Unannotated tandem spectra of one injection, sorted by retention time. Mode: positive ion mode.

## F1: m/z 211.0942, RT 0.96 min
large, > 10 %: m/z 211.0941
small, ≤ 10 %: m/z 60.0561, 69.0450, 93.0699, 134.1046, 152.1069, 167.0701, 187.9166, 201.0435, 205.9273

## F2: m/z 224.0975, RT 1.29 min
large, > 10 %: m/z 224.0974
small, ≤ 10 %: m/z 60.0560, 93.0701, 165.0901

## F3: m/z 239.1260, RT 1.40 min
large, > 10 %: m/z 197.0481, 215.0585, 221.0481, 239.1255
small, ≤ 10 %: m/z 70.0652, 95.0493, 101.9524, 179.1091, 181.0845, 221.1171

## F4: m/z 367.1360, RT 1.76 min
large, > 10 %: m/z 367.1353
small, ≤ 10 %: m/z 171.0426, 250.8072, 259.0638

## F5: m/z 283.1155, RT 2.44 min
large, > 10 %: m/z 265.1409, 283.1157

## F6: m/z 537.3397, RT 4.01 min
large, > 10 %: m/z 125.0958, 309.1122, 537.3330
small, ≤ 10 %: m/z 59.0495, 60.0560, 71.0495, 109.0648, 137.0593, 149.0959, 155.1066

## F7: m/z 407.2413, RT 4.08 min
large, > 10 %: m/z 71.0493, 107.0853, 109.0647, 123.0802, 125.0959, 135.0801, 149.0573, 149.0962, 153.0911, 407.2402

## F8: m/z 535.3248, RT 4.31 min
large, > 10 %: m/z 123.0802, 125.0957, 379.2108, 535.3321
small, ≤ 10 %: m/z 60.0560, 107.0854, 109.0646, 109.1011, 121.1008, 137.0594

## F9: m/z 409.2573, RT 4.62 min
large, > 10 %: m/z 60.0560, 71.0493, 83.0492, 99.0440, 123.0803, 125.0959, 127.1116, 155.1066, 335.2183, 409.2608

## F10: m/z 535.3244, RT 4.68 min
large, > 10 %: m/z 69.0338, 107.0855, 125.0962, 335.1823, 379.2093, 393.2279, 535.3284
small, ≤ 10 %: m/z 95.0855, 123.0808, 149.0960

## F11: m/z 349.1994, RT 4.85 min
large, > 10 %: m/z 81.0700, 93.0697, 95.0855, 107.0854, 109.1010, 121.1011, 133.1011, 331.1884, 331.2262, 349.1981

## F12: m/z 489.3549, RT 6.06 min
large, > 10 %: m/z 81.0699, 93.0698, 95.0855, 107.0854, 109.1012, 121.1009, 125.0959, 127.1116, 133.1008, 489.3582

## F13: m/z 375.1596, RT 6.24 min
large, > 10 %: m/z 375.1594
small, ≤ 10 %: m/z 81.0698, 95.0854, 99.0804, 107.0854, 109.0648, 109.1009, 121.1009, 133.1012, 147.1167

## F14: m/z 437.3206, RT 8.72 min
large, > 10 %: m/z 95.0854, 111.0808, 153.0909, 437.3240
small, ≤ 10 %: m/z 81.0698, 93.0699, 107.0853, 121.1010, 125.0960, 149.0591

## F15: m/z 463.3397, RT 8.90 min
large, > 10 %: m/z 161.0964, 189.0910, 463.3385
small, ≤ 10 %: m/z 57.0702, 81.0701, 86.0121, 95.0855, 119.9423, 207.0988, 390.9034

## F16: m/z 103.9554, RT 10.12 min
large, > 10 %: m/z 62.9294
small, ≤ 10 %: m/z 52.2299, 60.9742, 62.7315, 68.2469, 75.6701, 85.1283, 85.1521, 101.6570, 101.6644

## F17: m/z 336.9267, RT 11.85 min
large, > 10 %: m/z 64.9777, 200.9520

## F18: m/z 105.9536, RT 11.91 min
large, > 10 %: m/z 64.9276, 78.9972, 97.0076
small, ≤ 10 %: m/z 60.9869, 99.0032

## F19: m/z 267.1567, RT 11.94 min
large, > 10 %: m/z 220.8834, 267.1562
small, ≤ 10 %: m/z 115.8962, 119.9198, 156.0472, 181.1425, 219.8758, 225.9389, 244.8876, 261.8852

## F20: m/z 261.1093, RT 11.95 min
large, > 10 %: m/z 90.9766, 261.1090
small, ≤ 10 %: m/z 75.0084, 139.8326, 141.0840, 190.9290, 228.8885

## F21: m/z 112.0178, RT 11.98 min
large, > 10 %: m/z 70.9420, 88.9523, 89.0019, 98.0071, 106.9628
small, ≤ 10 %: m/z 71.9404, 88.0042, 97.0094

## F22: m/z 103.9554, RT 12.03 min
large, > 10 %: m/z 62.9294, 78.9972, 97.0076
small, ≤ 10 %: m/z 60.9868, 99.0032

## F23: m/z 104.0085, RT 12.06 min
large, > 10 %: m/z 62.9294, 78.9972, 97.0076
small, ≤ 10 %: m/z 58.0655, 60.9868, 99.0032

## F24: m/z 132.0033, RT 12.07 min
large, > 10 %: m/z 62.9294, 72.9373, 88.0042, 90.9032, 90.9476, 97.0094, 99.0032, 113.9636, 121.9660, 122.0191

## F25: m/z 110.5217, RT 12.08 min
large, > 10 %: m/z 77.9989, 87.0040, 88.0041
small, ≤ 10 %: m/z 68.9353, 72.9373, 90.9476, 96.0092, 97.0094, 108.9582

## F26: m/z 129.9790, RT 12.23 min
large, > 10 %: m/z 70.9421, 71.9294, 87.0040, 88.9525, 97.0075, 107.9502, 111.9683, 113.9635, 120.0234, 125.9608

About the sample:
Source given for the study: environmental samples
Instrument: Q Exactive
Study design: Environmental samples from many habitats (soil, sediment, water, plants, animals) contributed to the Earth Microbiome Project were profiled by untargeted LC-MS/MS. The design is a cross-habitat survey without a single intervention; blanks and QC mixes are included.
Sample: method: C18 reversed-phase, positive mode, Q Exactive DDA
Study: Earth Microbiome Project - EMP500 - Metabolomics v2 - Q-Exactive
